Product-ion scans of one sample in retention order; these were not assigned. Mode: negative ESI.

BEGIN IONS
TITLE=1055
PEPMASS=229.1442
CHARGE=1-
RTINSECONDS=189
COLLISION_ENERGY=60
57.033 100
69.032 15
80.025 15
81.033 66
94.027 15
95.049 71
97.065 64
109.065 74
123.081 32
137.096 87
139.111 33
229.143 63
END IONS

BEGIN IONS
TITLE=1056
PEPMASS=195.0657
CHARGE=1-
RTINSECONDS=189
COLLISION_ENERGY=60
59.012 8
61.987 8
65.002 2
65.038 2
79.956 4
81.033 100
82.036 5
91.054 3
93.033 3
103.919 22
109.064 1
116.049 6
123.044 6
133.065 3
135.044 2
END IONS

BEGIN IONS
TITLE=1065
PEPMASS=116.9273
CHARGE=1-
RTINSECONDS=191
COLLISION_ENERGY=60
99.924 100
100.924 9
116.927 17
END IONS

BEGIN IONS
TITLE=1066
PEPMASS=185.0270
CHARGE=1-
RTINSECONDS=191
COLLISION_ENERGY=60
79.956 100
119.049 2
121.065 12
185.027 6
END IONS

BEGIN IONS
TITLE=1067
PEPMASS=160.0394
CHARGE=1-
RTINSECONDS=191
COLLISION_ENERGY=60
61.987 22
62.964 2
64.018 2
89.038 10
90.033 2
91.895 2
102.033 2
103.041 4
104.049 13
105.033 3
131.036 53
132.045 22
133.028 4
142.029 3
158.023 5
160.039 100
END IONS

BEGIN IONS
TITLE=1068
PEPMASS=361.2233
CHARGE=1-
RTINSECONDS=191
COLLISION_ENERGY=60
57.033 42
59.012 11
59.045 7
61.987 100
71.049 14
79.956 70
80.076 8
80.964 53
81.033 18
83.049 55
96.959 10
343.651 9
END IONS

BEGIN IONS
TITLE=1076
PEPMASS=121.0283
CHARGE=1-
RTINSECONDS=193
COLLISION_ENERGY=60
51.256 37
61.714 43
65.997 39
92.343 98
121.028 100
END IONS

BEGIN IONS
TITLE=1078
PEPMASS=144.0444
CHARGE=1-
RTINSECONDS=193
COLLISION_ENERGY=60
52.026 1
57.089 1
116.049 60
117.053 3
144.044 100
END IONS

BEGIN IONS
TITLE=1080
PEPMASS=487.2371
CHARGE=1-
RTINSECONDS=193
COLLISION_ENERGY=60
61.987 6
79.956 17
80.964 100
84.874 4
98.909 3
161.996 4
193.892 4
224.971 4
249.984 4
373.778 4
END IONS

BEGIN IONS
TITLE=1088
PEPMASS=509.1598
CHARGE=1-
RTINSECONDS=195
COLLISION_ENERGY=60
61.987 14
79.956 100
80.964 38
93.033 11
121.028 14
135.044 43
146.819 8
182.980 9
200.985 11
215.001 31
295.756 8
END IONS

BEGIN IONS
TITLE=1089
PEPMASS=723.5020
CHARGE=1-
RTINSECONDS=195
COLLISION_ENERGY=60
96.892 60
137.907 60
182.219 68
246.890 59
292.096 68
499.820 75
580.681 100
END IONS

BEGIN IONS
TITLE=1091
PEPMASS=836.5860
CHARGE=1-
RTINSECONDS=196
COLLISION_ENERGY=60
64.055 63
69.900 58
129.102 100
340.934 69
342.261 64
557.269 70
END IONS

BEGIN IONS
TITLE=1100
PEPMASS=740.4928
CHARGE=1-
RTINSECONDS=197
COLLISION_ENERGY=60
61.987 100
END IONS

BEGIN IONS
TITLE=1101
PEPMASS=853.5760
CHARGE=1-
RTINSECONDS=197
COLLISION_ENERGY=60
61.987 100
END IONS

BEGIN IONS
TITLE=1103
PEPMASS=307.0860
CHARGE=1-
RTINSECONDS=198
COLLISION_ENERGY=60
51.919 2
61.986 2
65.890 2
74.964 2
79.956 96
80.964 100
96.959 13
106.909 3
135.024 2
194.170 2
END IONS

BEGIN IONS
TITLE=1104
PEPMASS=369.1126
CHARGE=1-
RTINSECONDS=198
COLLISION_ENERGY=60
60.008 1
61.987 5
70.937 1
79.956 100
80.964 28
89.903 1
96.958 2
108.044 1
120.081 3
122.060 3
122.857 1
136.076 3
149.003 1
172.007 1
185.014 2
186.022 1
200.038 7
218.878 1
END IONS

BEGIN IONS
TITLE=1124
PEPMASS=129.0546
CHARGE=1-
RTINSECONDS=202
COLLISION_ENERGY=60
58.090 81
59.929 100
61.987 94
99.972 93
END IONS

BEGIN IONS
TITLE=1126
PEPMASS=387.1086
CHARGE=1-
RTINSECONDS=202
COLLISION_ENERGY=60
65.002 11
91.017 6
108.020 30
109.028 100
119.049 7
129.033 7
130.041 14
131.049 18
134.036 5
135.044 6
147.044 33
159.044 33
161.060 11
197.061 11
211.039 13
212.046 14
225.055 15
237.055 33
253.051 17
254.058 12
267.066 12
269.082 15
END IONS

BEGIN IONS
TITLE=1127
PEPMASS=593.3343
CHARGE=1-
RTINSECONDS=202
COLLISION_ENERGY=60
59.012 100
61.987 16
79.956 14
94.065 23
95.966 11
106.065 15
120.081 56
122.096 12
124.076 21
313.959 12
END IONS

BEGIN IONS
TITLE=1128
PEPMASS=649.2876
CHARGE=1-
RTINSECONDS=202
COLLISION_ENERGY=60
61.987 59
66.043 37
71.876 41
79.956 100
80.964 41
120.080 98
122.060 50
126.075 40
144.044 87
222.079 61
235.087 44
263.083 61
277.097 67
282.707 43
288.768 42
353.135 51
639.975 42
END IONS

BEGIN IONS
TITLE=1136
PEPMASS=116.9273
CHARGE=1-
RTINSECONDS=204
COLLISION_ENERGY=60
99.924 100
100.924 9
116.927 15
END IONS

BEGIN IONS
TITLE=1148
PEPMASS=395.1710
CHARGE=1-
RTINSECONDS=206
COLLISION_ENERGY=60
61.987 66
62.939 49
65.011 71
75.078 60
80.964 100
86.031 60
191.818 63
END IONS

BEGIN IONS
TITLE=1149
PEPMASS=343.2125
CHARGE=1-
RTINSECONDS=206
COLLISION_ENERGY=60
57.033 27
57.940 21
59.012 26
79.956 100
80.964 84
277.077 17
END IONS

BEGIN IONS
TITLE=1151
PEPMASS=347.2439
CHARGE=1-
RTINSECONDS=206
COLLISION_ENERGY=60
57.033 26
57.075 11
59.012 64
59.031 13
61.987 86
67.064 13
73.028 17
79.956 100
80.964 32
93.033 23
95.951 20
96.959 81
121.028 23
122.036 26
134.037 18
135.044 77
135.072 12
333.751 14
END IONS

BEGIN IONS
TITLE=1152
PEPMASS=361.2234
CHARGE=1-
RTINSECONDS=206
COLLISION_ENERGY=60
57.033 11
59.013 100
61.987 16
64.015 8
79.956 20
80.964 48
83.049 10
91.941 9
96.959 19
108.020 42
121.029 12
135.044 67
153.183 9
156.835 9
195.815 9
256.134 9
END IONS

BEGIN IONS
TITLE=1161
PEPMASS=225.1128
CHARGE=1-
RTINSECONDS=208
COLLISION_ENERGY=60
59.012 78
61.987 100
79.956 20
87.924 30
104.927 92
END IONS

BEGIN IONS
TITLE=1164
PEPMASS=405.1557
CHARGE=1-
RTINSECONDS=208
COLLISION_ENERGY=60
57.033 5
59.012 26
61.987 55
79.956 46
80.964 100
93.033 6
96.959 10
97.028 9
108.020 8
109.029 48
121.028 36
124.016 7
134.036 7
135.044 64
137.023 46
149.060 9
160.052 12
161.059 35
163.040 7
201.901 5
275.142 7
294.975 6
END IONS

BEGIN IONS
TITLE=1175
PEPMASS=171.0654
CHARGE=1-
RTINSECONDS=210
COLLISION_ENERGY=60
57.051 20
61.987 100
115.104 25
124.055 25
124.890 52
END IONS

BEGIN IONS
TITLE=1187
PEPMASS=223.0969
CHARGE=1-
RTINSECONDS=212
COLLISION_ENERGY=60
59.981 13
79.956 100
105.044 15
117.887 16
END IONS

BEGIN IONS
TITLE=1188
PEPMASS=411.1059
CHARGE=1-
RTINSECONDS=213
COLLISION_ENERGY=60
59.012 10
61.987 100
79.956 43
80.964 23
93.033 14
96.959 14
106.888 10
107.049 17
116.050 11
121.028 18
174.032 23
189.054 20
END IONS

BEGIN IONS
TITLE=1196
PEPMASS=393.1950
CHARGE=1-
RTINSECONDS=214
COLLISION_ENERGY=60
55.977 2
61.987 6
79.956 22
80.964 100
81.952 4
90.877 3
96.959 4
129.152 3
164.127 3
244.071 3
366.225 3
END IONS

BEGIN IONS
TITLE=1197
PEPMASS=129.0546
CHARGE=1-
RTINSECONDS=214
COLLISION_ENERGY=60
51.226 14
51.959 14
53.990 14
75.553 16
79.606 15
92.344 100
END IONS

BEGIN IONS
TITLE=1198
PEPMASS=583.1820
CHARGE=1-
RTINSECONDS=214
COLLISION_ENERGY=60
59.012 28
61.987 100
79.956 67
80.964 27
96.959 84
107.049 26
121.028 17
149.059 37
173.059 20
201.055 27
227.072 40
229.087 21
255.066 23
379.902 17
389.965 17
514.415 18
END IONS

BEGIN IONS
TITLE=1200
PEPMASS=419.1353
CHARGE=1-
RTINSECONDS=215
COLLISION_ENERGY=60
59.012 14
61.987 17
79.956 58
80.964 55
93.033 11
95.012 35
96.959 47
108.020 100
109.028 38
121.028 22
123.007 42
123.044 17
123.998 10
133.029 12
134.036 9
149.023 19
150.031 20
151.039 10
161.024 11
162.032 87
172.200 10
268.709 11
END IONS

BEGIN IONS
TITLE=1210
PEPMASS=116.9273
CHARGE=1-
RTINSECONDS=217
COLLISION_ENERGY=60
66.665 1
69.151 1
92.344 2
99.924 100
100.925 7
116.927 15
END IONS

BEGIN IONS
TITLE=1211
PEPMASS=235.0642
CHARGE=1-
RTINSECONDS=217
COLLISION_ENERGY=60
55.976 3
63.912 4
79.956 41
80.964 100
92.049 4
END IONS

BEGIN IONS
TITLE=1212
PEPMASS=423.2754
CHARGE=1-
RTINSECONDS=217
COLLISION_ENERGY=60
59.012 25
61.987 79
77.947 15
79.956 66
80.964 100
96.959 60
342.892 19
END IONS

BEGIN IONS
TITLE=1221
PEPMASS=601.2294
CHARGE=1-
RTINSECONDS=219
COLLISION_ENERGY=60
59.012 19
61.987 80
67.018 12
79.955 18
80.964 43
89.093 11
92.968 12
93.007 13
96.959 17
109.028 13
121.028 19
135.044 27
137.024 100
137.032 13
165.018 49
END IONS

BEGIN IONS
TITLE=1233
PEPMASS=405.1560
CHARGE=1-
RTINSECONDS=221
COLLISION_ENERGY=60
59.012 100
59.063 9
61.951 11
61.987 72
79.956 49
80.964 91
96.959 13
108.020 17
121.028 54
135.044 62
144.859 11
306.951 10
338.861 11
END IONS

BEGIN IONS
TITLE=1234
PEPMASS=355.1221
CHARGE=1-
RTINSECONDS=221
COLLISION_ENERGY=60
61.987 2
79.956 100
80.964 6
136.952 1
152.101 1
307.768 1
END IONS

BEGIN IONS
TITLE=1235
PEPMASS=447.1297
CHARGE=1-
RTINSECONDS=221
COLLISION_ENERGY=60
59.012 26
61.987 100
71.030 19
79.956 32
80.964 32
96.959 100
123.044 38
135.007 27
150.031 38
165.937 20
172.069 19
182.141 19
226.232 21
237.108 22
279.735 21
358.137 23
444.353 21
END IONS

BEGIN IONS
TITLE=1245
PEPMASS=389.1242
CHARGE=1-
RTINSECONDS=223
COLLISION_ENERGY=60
59.012 32
59.926 4
79.956 21
80.964 100
93.033 6
107.049 8
108.020 7
120.857 4
121.028 10
123.044 10
123.160 5
134.036 10
135.044 29
139.140 4
269.081 20
END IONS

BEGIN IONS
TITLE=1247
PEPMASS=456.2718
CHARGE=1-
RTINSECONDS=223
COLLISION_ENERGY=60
61.004 1
61.987 100
79.956 3
80.964 2
91.117 1
96.959 2
110.081 1
173.125 1
END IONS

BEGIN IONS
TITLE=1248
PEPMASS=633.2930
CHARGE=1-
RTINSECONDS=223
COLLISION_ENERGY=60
61.987 100
89.936 20
98.067 22
113.857 23
239.943 23
278.306 21
298.898 22
END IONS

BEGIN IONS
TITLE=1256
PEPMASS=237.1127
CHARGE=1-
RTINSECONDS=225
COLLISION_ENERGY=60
51.895 15
52.030 14
58.905 14
79.956 100
176.098 18
END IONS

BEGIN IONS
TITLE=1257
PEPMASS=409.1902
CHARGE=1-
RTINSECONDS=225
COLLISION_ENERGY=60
61.987 26
79.956 30
80.964 100
96.959 6
107.894 4
138.089 4
END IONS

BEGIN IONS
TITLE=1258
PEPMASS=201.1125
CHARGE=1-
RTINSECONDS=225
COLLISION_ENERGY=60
50.747 22
59.802 23
60.482 19
92.343 100
111.424 23
111.662 21
139.112 30
152.317 24
160.381 23
END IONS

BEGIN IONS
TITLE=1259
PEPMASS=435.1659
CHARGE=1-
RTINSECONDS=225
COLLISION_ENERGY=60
59.012 60
61.987 19
79.956 8
80.964 8
95.012 4
121.028 20
123.008 23
123.044 31
128.831 4
134.036 5
149.024 14
150.031 100
151.039 29
165.055 21
167.914 4
225.076 6
255.228 5
381.331 4
END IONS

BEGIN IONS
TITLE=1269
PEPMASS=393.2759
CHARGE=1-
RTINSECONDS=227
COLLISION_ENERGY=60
61.987 5
66.959 3
79.956 100
80.964 18
88.125 3
92.026 3
114.032 3
161.182 3
168.104 3
END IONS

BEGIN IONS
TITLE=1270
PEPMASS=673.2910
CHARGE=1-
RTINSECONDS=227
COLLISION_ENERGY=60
61.987 2
79.956 40
80.964 100
84.893 3
107.122 2
119.042 3
187.175 3
345.811 3
535.580 3
END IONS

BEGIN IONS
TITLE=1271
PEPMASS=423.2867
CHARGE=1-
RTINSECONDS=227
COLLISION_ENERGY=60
57.033 15
61.987 100
80.964 32
84.055 13
96.959 14
176.906 14
298.143 12
310.692 13
END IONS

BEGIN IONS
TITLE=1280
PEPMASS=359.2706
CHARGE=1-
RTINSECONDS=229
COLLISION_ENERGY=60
59.051 23
61.987 30
67.098 24
93.033 100
95.049 57
303.979 25
356.148 27
END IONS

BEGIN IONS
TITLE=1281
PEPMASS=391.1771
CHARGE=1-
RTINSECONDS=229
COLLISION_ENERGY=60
51.040 4
51.976 4
68.884 5
79.956 39
80.964 47
109.028 100
137.023 33
END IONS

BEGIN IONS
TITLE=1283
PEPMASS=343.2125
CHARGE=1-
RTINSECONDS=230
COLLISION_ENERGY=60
61.987 100
80.964 70
96.887 55
211.863 62
END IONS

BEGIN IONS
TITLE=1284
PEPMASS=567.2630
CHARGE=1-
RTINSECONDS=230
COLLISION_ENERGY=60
54.902 6
61.987 16
79.956 33
80.964 8
95.951 11
96.959 100
466.047 7
END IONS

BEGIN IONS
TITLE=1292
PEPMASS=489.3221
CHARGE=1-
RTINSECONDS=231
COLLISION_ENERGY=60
54.007 73
189.865 100
190.197 98
470.979 98
471.986 99
END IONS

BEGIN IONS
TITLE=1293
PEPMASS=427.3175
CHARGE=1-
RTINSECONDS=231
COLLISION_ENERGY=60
61.987 100
96.959 75
190.208 44
280.770 49
285.062 45
END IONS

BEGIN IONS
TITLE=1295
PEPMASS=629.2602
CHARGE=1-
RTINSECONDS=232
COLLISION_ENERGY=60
61.987 13
119.049 25
145.029 19
147.044 83
174.031 23
175.039 100
326.957 15
END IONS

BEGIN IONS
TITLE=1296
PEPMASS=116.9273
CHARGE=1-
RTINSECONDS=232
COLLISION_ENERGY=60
96.876 4
99.924 100
100.924 7
116.927 16
END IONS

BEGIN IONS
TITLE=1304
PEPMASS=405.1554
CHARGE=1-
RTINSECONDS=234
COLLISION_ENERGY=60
59.012 25
61.987 14
79.956 13
80.964 25
123.008 13
150.032 100
151.039 17
165.055 15
END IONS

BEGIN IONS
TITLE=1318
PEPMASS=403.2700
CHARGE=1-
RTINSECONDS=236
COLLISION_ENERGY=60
59.012 54
79.956 48
80.964 39
80.999 21
96.959 100
288.185 23
376.659 25
END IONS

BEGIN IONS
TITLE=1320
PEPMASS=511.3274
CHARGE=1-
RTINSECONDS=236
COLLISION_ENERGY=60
61.987 100
96.959 72
108.894 61
264.880 75
END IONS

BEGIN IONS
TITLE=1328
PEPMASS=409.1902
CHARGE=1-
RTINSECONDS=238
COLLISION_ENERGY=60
61.987 10
79.956 26
80.964 100
96.959 23
212.902 2
310.766 3
END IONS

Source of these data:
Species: Rattus norvegicus
Mass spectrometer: Thermo Q Exactive Orbitrap
Treatment: normal saline (CCl4 model control)
Health: CCl4-induced liver fibrosis
Material: feces
Time: 2 weeks
Sample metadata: chromatography: Reversed phase; ACQUITY UPLC HSS T3 (100 x 2.1mm, 1.8um)
Title: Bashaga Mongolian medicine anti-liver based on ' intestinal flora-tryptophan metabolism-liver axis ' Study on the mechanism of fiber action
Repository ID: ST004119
